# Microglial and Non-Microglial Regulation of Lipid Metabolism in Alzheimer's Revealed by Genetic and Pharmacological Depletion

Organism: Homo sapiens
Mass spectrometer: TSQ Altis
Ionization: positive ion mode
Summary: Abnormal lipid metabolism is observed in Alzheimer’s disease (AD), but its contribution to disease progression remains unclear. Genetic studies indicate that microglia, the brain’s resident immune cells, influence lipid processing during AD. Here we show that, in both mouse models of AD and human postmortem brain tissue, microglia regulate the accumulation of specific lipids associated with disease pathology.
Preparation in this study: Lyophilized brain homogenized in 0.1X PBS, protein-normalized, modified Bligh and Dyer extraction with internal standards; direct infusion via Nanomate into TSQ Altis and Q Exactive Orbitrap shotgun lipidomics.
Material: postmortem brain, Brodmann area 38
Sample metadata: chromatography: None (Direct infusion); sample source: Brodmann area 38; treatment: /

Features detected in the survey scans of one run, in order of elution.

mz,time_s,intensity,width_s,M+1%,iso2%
687.8,322,3.0e5,13,-,-
701.7,322,3.0e5,22,-,-
826.1,322,2.8e5,9,-,-
753.3,323,6.4e5,6,-,-
625.4,323,4.2e5,17,-,-
668.5,323,3.4e5,10,-,-
910.6,323,3.2e5,7,-,-
912.6,323,3.0e5,10,-,-
725.5,324,6.0e5,330,-,-
779.1,324,5.1e5,6,-,-
715.1,324,3.0e5,6,-,-
689.2,325,4.4e5,272,-,-
665.0,325,4.3e5,18,-,-
751.2,325,3.9e5,5,-,-
725.8,325,3.8e5,15,-,-
677.5,325,3.0e5,24,-,-
846.6,325,4.6e5,50,-,-
718.9,325,4.0e5,9,-,-
876.6,325,3.6e5,24,-,-
634.3,325,3.5e5,28,-,-
704.7,325,3.3e5,16,-,-
726.8,325,2.9e5,4,-,-
619.2,326,5.3e5,7,-,-
701.1,326,3.2e5,22,-,-
890.8,326,3.0e5,6,-,-
972.2,326,2.8e5,27,-,-
915.4,326,2.7e5,5,-,-
871.7,326,2.7e5,54,-,-
603.8,327,4.2e5,5,-,-
620.6,327,3.9e5,6,-,-
656.9,327,3.2e5,11,-,-
959.7,327,3.1e5,38,-,-
747.2,328,5.2e5,15,-,-
661.9,328,5.1e5,8,-,-
660.7,328,3.7e5,32,-,-
611.0,328,3.2e5,14,-,-
630.2,328,3.2e5,10,-,-
611.4,329,4.6e5,14,-,-
715.6,329,4.4e5,308,-,-
639.1,329,4.0e5,24,-,-
615.4,329,3.3e5,26,-,-
730.1,329,3.9e5,18,-,-
613.4,329,3.8e5,10,-,-
719.5,329,3.5e5,25,-,-
935.3,329,3.4e5,6,-,-
898.5,329,3.2e5,8,-,-
744.0,329,3.0e5,10,-,-
676.1,329,2.9e5,9,-,-
667.3,329,2.9e5,27,-,-
643.1,329,2.8e5,10,-,-
674.8,330,6.5e5,9,-,-
612.8,330,4.6e5,10,-,-
746.3,330,4.5e5,276,-,-
621.1,330,4.4e5,8,-,-
709.1,330,4.4e5,4,-,-
638.3,330,3.6e5,12,-,-
605.2,330,3.5e5,23,-,-
861.8,330,3.4e5,5,-,-
604.4,330,3.1e5,14,-,-
639.8,331,2.8e5,21,-,-
601.8,331,2.7e5,15,-,-
732.3,332,3.8e5,5,-,-
705.0,332,2.8e5,8,-,-
645.2,333,4.7e5,9,-,-
637.4,333,3.9e5,20,-,-
671.1,333,3.3e5,16,-,-
748.0,334,5.8e5,30,-,-
684.4,334,5.4e5,36,-,-
685.8,334,3.4e5,3,-,-
625.1,336,4.5e5,6,-,-
703.5,336,4.1e5,29,-,-
636.0,336,3.6e5,6,-,-
678.2,336,3.4e5,17,-,-
718.5,336,3.4e5,12,-,-
618.2,336,3.1e5,3,-,-
617.3,336,2.9e5,13,-,-
721.2,336,2.8e5,12,-,-
643.7,336,2.8e5,17,-,-
931.1,336,2.7e5,18,-,-
929.8,337,3.8e5,23,-,-
704.6,337,3.2e5,20,-,-
654.1,337,3.2e5,18,-,-
648.3,337,2.9e5,19,-,-
631.5,337,6.9e5,15,-,-
829.7,337,4.6e5,31,-,-
707.0,337,3.1e5,14,-,-
911.7,337,2.8e5,47,-,-
715.0,338,4.3e5,6,-,-
613.6,338,4.1e5,3,-,-
644.6,338,3.8e5,18,-,-
607.8,338,3.5e5,24,-,-
701.9,338,3.2e5,13,-,-
732.1,338,2.9e5,9,-,-
714.0,339,4.3e5,11,-,-
671.5,339,4.2e5,14,-,-
655.1,339,3.4e5,18,-,-
641.3,339,3.0e5,10,-,-
664.5,340,3.8e5,18,-,-
642.6,340,2.9e5,14,-,-
612.0,340,2.7e5,10,-,-
